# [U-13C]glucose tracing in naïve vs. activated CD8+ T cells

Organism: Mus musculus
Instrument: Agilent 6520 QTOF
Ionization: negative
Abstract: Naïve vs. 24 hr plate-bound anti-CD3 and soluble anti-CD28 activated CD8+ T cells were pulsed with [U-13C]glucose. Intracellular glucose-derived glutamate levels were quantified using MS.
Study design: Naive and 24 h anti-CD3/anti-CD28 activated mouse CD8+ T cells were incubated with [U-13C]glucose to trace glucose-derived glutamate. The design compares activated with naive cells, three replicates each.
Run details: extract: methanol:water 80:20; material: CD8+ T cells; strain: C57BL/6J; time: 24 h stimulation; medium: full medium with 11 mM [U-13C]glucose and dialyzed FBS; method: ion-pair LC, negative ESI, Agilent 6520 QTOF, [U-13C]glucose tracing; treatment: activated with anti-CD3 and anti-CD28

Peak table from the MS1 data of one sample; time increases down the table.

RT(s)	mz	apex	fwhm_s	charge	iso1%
105	467.023	1.5e3	4	-	-
105	347.015	1.3e3	2	-	-
105	519.024	1.2e3	5	-	-
105	279.009	1.2e3	2	-	-
105	154.997	1.2e3	4	-	-
105	90.018	4.4e3	5	-	-
105	281.003	1.8e3	6	-	-
105	365.021	1.6e3	3	-	-
105	285.006	1.6e3	4	-	-
105	321.011	2.6e3	14	-	-
105	361.008	2.1e3	3	-	-
105	219.004	2.0e3	3	-	-
105	331.007	1.8e3	3	-	-
105	369.021	1.8e3	2	-	-
105	237.009	1.7e3	2	-	-
105	505.022	1.6e3	2	-	-
105	367.016	1.5e3	1	-	-
105	239.008	1.5e3	5	-	-
105	323.014	4.3e3	8	-	-
105	355.018	3.4e3	6	1	18
105	245.002	3.3e3	3	-	-
105	305.019	2.9e3	4	-	-
105	319.007	2.9e3	9	-	-
105	255.017	2.3e3	6	-	-
105	271.011	2.3e3	1	-	-
105	387.022	2.2e3	6	1	25
105	381.011	1.7e3	2	-	-
105	167.069	1.2e3	3	-	-
106	193.051	3.8e3	2	1	18
106	119.036	2.7e3	10	-	-
106	189.002	1.7e3	4	-	-
106	313.008	1.4e3	2	-	-
106	273.017	3.8e3	6	-	-
106	303.013	2.0e3	4	-	-
106	230.999	1.8e3	5	-	-
106	263.006	1.5e3	2	-	-
106	213.002	1.2e3	4	-	-
106	463.024	1.2e3	5	-	-
106	194.996	2.3e3	5	-	-
106	580.987	2.3e3	3	-	-
106	199.805	2.0e3	5	-	-
106	325.008	1.9e3	4	-	-
106	531.000	1.9e3	4	-	-
106	333.015	1.7e3	2	-	-
106	335.011	1.7e3	2	-	-
106	203.024	1.7e3	2	-	-
106	329.007	1.5e3	4	-	-
106	694.980	1.4e3	4	-	-
106	283.015	1.4e3	3	-	-
106	127.002	4.9e3	3	1	11
106	157.050	3.8e3	3	-	-
106	159.024	3.5e3	1	-	-
106	353.012	2.3e3	16	-	-
106	275.001	1.7e3	5	-	-
106	349.009	1.4e3	4	-	-
106	187.048	1.2e3	4	-	-
106	347.010	1.2e3	3	-	-
107	299.021	2.0e3	2	-	-
107	211.056	1.9e3	2	-	-
107	367.011	1.7e3	2	-	-
107	247.004	1.7e3	5	-	-
107	415.017	1.7e3	3	-	-
107	229.001	1.3e3	2	-	-
107	287.008	2.4e3	8	-	-
107	337.013	2.0e3	3	-	-
107	253.004	1.7e3	3	-	-
107	271.014	1.4e3	2	-	-
107	242.999	1.2e3	4	-	-
107	197.809	4.5e3	5	-	-
107	475.018	1.3e3	3	-	-
107	269.003	2.9e3	3	-	-
107	301.007	2.1e3	1	-	-
107	383.019	1.8e3	3	-	-
107	278.993	1.6e3	2	-	-
107	133.007	1.5e3	6	-	-
108	191.012	2.4e3	7	-	-
108	267.004	1.4e3	2	-	-
108	294.998	2.1e3	2	-	-
108	283.011	1.5e3	10	-	-
108	413.012	1.4e3	1	-	-
108	411.015	1.3e3	2	-	-
108	236.994	2.2e3	1	-	-
108	192.998	1.3e3	2	-	-
108	271.009	1.2e3	2	-	-
108	92.995	3.3e3	3	-	-
108	218.996	2.1e3	4	-	-
108	321.010	2.0e3	2	-	-
108	260.996	1.5e3	1	-	-
108	499.020	1.3e3	3	-	-
108	255.009	1.2e3	2	-	-
109	195.812	3.6e3	5	-	-
109	296.989	4.4e3	3	-	-
109	431.009	1.7e3	3	-	-
109	153.067	2.5e3	2	-	-
109	134.895	1.8e3	3	-	-
109	744.972	1.4e3	1	-	-
109	269.142	3.7e3	2	1	15
109	435.014	1.7e3	3	-	-
110	143.035	4.1e3	1	-	-
110	131.070	3.0e3	2	-	-
110	145.086	1.8e3	1	-	-
110	154.015	1.4e3	1	-	-
110	74.007	1.5e3	1	-	-
111	371.010	4.1e3	3	-	-
111	503.018	3.5e3	2	-	-
111	415.013	4.9e3	2	-	-
111	499.016	4.7e3	2	-	-
111	281.005	4.7e3	2	-	-
111	397.011	4.7e3	2	-	-
111	523.023	4.6e3	2	-	-
111	527.027	4.4e3	2	-	-
111	453.015	4.4e3	2	-	-
111	443.016	4.3e3	2	-	-
111	507.028	4.2e3	1	-	-
111	517.017	4.0e3	2	-	-
111	543.025	3.9e3	2	-	-
111	537.024	3.8e3	2	-	-
111	505.020	3.7e3	2	-	-
111	503.024	3.7e3	2	-	-
111	553.023	3.6e3	1	-	-
111	569.025	3.5e3	2	-	-
111	583.027	3.3e3	2	-	-
111	535.024	3.2e3	2	-	-
111	567.028	3.2e3	2	-	-
111	585.026	2.9e3	2	-	-
111	144.923	2.8e3	7	-	-
111	633.028	2.6e3	2	-	-
111	671.033	2.1e3	3	-	-
111	232.999	4.9e3	1	-	-
111	445.017	4.9e3	2	-	-
111	427.017	4.9e3	2	-	-
111	411.017	4.9e3	1	-	-
111	473.019	4.8e3	2	-	-
111	435.011	4.8e3	2	-	-
111	515.023	4.8e3	1	-	-
111	475.019	4.8e3	1	-	-
111	631.002	4.8e3	1	-	-
111	479.019	4.7e3	2	-	-
111	469.013	4.7e3	2	-	-
111	477.028	4.7e3	1	-	-
111	455.014	4.7e3	1	-	-
111	459.022	4.7e3	1	-	-
111	447.019	4.5e3	1	-	-
111	501.018	4.5e3	2	-	-
111	471.018	4.5e3	2	-	-
111	159.065	4.4e3	1	-	-
111	467.015	4.4e3	2	-	-
111	429.015	4.4e3	2	-	-
111	575.029	4.3e3	1	-	-
111	511.020	4.3e3	2	-	-
111	493.020	4.3e3	2	-	-
111	563.026	4.3e3	2	1	25
111	559.031	4.2e3	2	-	-
111	273.005	4.1e3	2	-	-
111	485.018	4.1e3	2	-	-
111	579.026	4.1e3	2	-	-
111	529.023	4.0e3	2	-	-
111	577.033	4.0e3	2	-	-
111	541.030	4.0e3	1	-	-
111	509.027	4.0e3	2	-	-
111	551.022	4.0e3	1	-	-
111	609.036	3.9e3	2	-	-
111	521.025	3.9e3	1	-	-
111	573.028	3.9e3	3	-	-
111	533.024	3.9e3	2	-	-
111	489.019	3.9e3	2	-	-
111	623.034	3.8e3	2	-	-
111	557.027	3.8e3	1	-	-
111	555.029	3.8e3	1	-	-
111	593.028	3.6e3	2	-	-
111	176.039	3.6e3	1	-	-
111	591.035	3.6e3	2	-	-
111	613.029	3.5e3	2	-	-
111	627.033	3.5e3	2	-	-
111	607.029	3.5e3	2	-	-
111	561.024	3.5e3	2	-	-
111	603.031	3.4e3	2	-	-
111	587.032	3.4e3	2	-	-
111	549.021	3.3e3	2	-	-
111	173.047	3.3e3	1	-	-
111	605.036	3.3e3	1	-	-
111	589.030	3.2e3	2	-	-
111	601.025	3.2e3	2	-	-
111	571.027	3.2e3	1	-	-
111	611.030	3.2e3	2	-	-
111	677.033	3.2e3	2	-	-
111	597.028	3.1e3	1	-	-
111	621.035	3.0e3	1	-	-
111	615.029	3.0e3	2	-	-
111	629.031	3.0e3	2	-	-
111	129.054	3.0e3	1	-	-
111	625.031	2.9e3	2	-	-
111	637.039	2.8e3	2	-	-
111	655.040	2.8e3	2	-	-
111	663.029	2.7e3	2	-	-
111	217.013	2.7e3	1	-	-
111	643.030	2.6e3	2	-	-
111	679.032	2.6e3	1	-	-
111	635.033	2.6e3	2	-	-
111	639.034	2.6e3	2	-	-
111	647.031	2.5e3	1	-	-
111	617.031	2.5e3	2	-	-
111	671.038	2.4e3	2	-	-
111	191.057	2.3e3	1	-	-
111	651.037	2.3e3	2	-	-
111	675.033	2.2e3	2	-	-
111	689.035	2.2e3	2	-	-
111	661.027	2.2e3	2	-	-
111	649.032	2.1e3	2	-	-
111	665.036	2.1e3	1	-	-
111	727.036	2.1e3	2	-	-
111	703.037	2.0e3	2	-	-
111	683.036	2.0e3	2	-	-
111	731.029	2.0e3	2	-	-
111	699.038	1.9e3	2	-	-
111	697.038	1.7e3	1	-	-
111	711.034	1.7e3	2	-	-
111	715.040	1.7e3	2	-	-
111	773.037	1.6e3	2	-	-
111	729.039	1.6e3	1	-	-
111	747.037	1.5e3	2	-	-
111	757.037	1.3e3	2	-	-
111	765.042	1.3e3	2	-	-
111	155.001	1.2e3	1	-	-
111	582.006	1.2e3	1	-	-
111	785.040	1.2e3	2	-	-
111	392.018	1.2e3	2	-	-
111	389.008	4.8e3	2	-	-
111	545.027	4.7e3	2	1	24
111	225.002	4.7e3	1	-	-
111	257.005	4.3e3	1	-	-
111	403.009	3.9e3	2	-	-
111	619.033	3.4e3	2	-	-
111	215.000	3.4e3	1	-	-
111	208.047	3.2e3	1	-	-
111	641.036	3.1e3	2	-	-
111	185.009	3.1e3	2	-	-
111	659.038	3.0e3	2	-	-
111	657.033	2.9e3	2	-	-
111	687.040	2.6e3	2	-	-
111	179.036	2.6e3	1	-	-
111	669.038	2.6e3	2	-	-
111	709.036	2.6e3	2	-	-
111	691.037	2.6e3	1	-	-
111	681.021	2.2e3	2	-	-
111	707.035	2.1e3	2	-	-
111	705.042	2.1e3	2	-	-
111	215.051	2.1e3	2	-	-
111	701.038	2.1e3	2	-	-
111	693.036	2.0e3	2	-	-
111	667.039	2.0e3	1	-	-
111	685.036	2.0e3	2	-	-
111	713.031	2.0e3	1	-	-
111	723.035	2.0e3	2	-	-
111	719.041	1.9e3	2	-	-
111	725.035	1.8e3	2	-	-
111	737.045	1.8e3	2	-	-
111	733.043	1.8e3	2	-	-
111	755.041	1.7e3	2	-	-
111	739.040	1.7e3	2	-	-
111	464.033	1.7e3	1	-	-
111	759.043	1.7e3	1	-	-
111	717.039	1.7e3	1	-	-
111	735.040	1.5e3	2	-	-
111	763.038	1.5e3	3	-	-
111	767.049	1.4e3	1	-	-
111	771.042	1.4e3	1	-	-
111	783.042	1.3e3	3	-	-
111	777.037	1.3e3	2	-	-
111	805.041	1.2e3	1	-	-
112	389.221	4.5e3	1	1	28
112	407.265	4.1e3	1	-	-
112	368.236	4.1e3	1	-	-
112	182.995	3.9e3	1	-	-
112	198.996	3.8e3	1	-	-
112	252.999	3.5e3	2	-	-
112	453.304	3.3e3	1	-	-
112	477.343	2.5e3	1	-	-
112	463.328	2.5e3	1	-	-
112	140.985	2.4e3	1	-	-
112	457.279	2.2e3	1	-	-
112	205.007	2.0e3	2	-	-
112	449.311	2.0e3	1	-	-
112	721.043	1.9e3	1	-	-
112	791.030	1.4e3	1	-	-
112	99.044	1.4e3	1	-	-
112	769.042	1.4e3	2	-	-
112	753.040	1.3e3	2	-	-
112	751.037	1.3e3	2	-	-
112	393.252	3.7e3	1	-	-
112	132.056	3.4e3	1	-	-
112	142.993	2.3e3	2	-	-
112	130.046	2.1e3	1	-	-
112	455.270	2.1e3	1	-	-
112	386.173	1.3e3	1	-	-
112	469.293	3.5e3	1	-	-
112	379.231	2.4e3	1	-	-
112	400.185	1.4e3	1	-	-
112	90.018	4.2e3	1	-	-
112	441.262	2.9e3	2	-	-
112	377.216	1.2e3	1	-	-
113	203.000	3.0e3	2	-	-
113	136.961	2.8e3	1	-	-
113	135.970	2.7e3	1	-	-
113	229.056	2.2e3	1	-	-
113	59.013	3.0e3	2	-	-
113	303.205	4.0e3	3	1	25
113	85.029	2.1e3	1	-	-
113	363.225	1.4e3	1	-	-
113	303.203	4.3e3	3	1	23
113	175.061	2.7e3	2	-	-
114	153.002	2.3e3	1	-	-
114	291.202	1.4e3	2	-	-
114	149.028	1.2e3	3	-	-
114	236.097	2.7e3	2	-	-
115	285.130	2.4e3	2	1	22
115	371.204	1.3e3	3	-	-
117	227.985	1.4e3	4	-	-
119	248.978	1.7e3	3	-	-
119	296.988	3.6e3	9	-	-
119	126.905	3.4e3	2	-	-
120	242.016	3.4e3	2	-	-
120	71.013	4.1e3	1	-	-
120	154.999	1.2e3	1	-	-
120	273.015	1.5e3	2	-	-
120	103.038	2.3e3	3	-	-
120	202.999	2.0e3	2	-	-
120	375.007	1.3e3	7	-	-
121	411.017	1.2e3	1	-	-
121	248.986	2.2e3	3	-	-
121	182.993	1.6e3	5	-	-
121	273.018	1.6e3	2	-	-
121	319.007	1.2e3	2	-	-
122	269.004	1.4e3	9	-	-
122	218.998	1.3e3	5	-	-
122	325.007	1.2e3	12	-	-
122	176.038	1.5e3	2	-	-
122	207.009	1.3e3	2	-	-
122	144.042	2.8e3	2	-	-
122	249.155	2.6e3	4	1	17
122	259.003	1.9e3	3	-	-
122	341.009	1.9e3	10	-	-
122	437.019	1.5e3	8	-	-
122	387.017	1.3e3	2	-	-
122	187.048	2.6e3	2	-	-
122	241.010	2.2e3	12	-	-
122	309.005	1.5e3	13	-	-
123	277.004	1.7e3	4	-	-
123	425.006	1.2e3	2	-	-
123	290.062	1.4e3	2	-	-
123	290.064	1.6e3	3	-	-
123	419.019	1.4e3	10	-	-
123	307.007	1.2e3	10	-	-
123	202.056	2.7e3	2	-	-
123	291.010	2.2e3	12	-	-
123	244.998	1.9e3	7	-	-
123	355.016	1.6e3	7	-	-
123	339.008	1.5e3	7	-	-
123	337.022	1.3e3	2	-	-
123	313.005	1.3e3	2	-	-
123	281.007	1.2e3	4	-	-
123	433.015	1.2e3	8	-	-
124	226.993	3.6e3	2	-	-
124	124.992	3.0e3	1	-	-
124	259.006	2.3e3	6	-	-
124	209.007	2.1e3	6	-	-
124	273.015	2.0e3	10	-	-
124	181.009	1.7e3	1	-	-
124	263.002	1.4e3	2	-	-
124	317.009	1.4e3	4	-	-
124	289.010	1.3e3	8	-	-
124	383.017	1.3e3	3	-	-
124	299.011	1.3e3	3	-	-
124	369.013	1.3e3	6	-	-
124	301.011	1.3e3	4	-	-
124	393.009	1.2e3	1	-	-
124	230.055	2.2e3	1	-	-
124	191.058	2.2e3	2	-	-
124	133.049	1.7e3	8	-	-
124	397.006	1.3e3	2	-	-
124	337.016	1.3e3	14	-	-
124	351.013	1.3e3	8	-	-
124	305.013	1.2e3	2	-	-
124	375.010	1.2e3	2	-	-
124	439.021	1.2e3	1	-	-
124	295.004	1.2e3	6	-	-
124	401.017	1.2e3	1	-	-
124	377.010	1.2e3	6	-	-
124	389.012	1.2e3	8	-	-
124	279.000	1.2e3	3	-	-
124	361.010	1.4e3	3	-	-
124	357.007	1.2e3	9	-	-
124	335.012	1.2e3	3	-	-
124	177.001	1.8e3	5	-	-
124	267.011	1.7e3	3	-	-
124	345.010	1.3e3	5	-	-
124	407.015	1.2e3	4	-	-
124	130.993	1.2e3	5	-	-
124	371.062	3.5e3	2	1	25
124	285.007	1.4e3	4	-	-
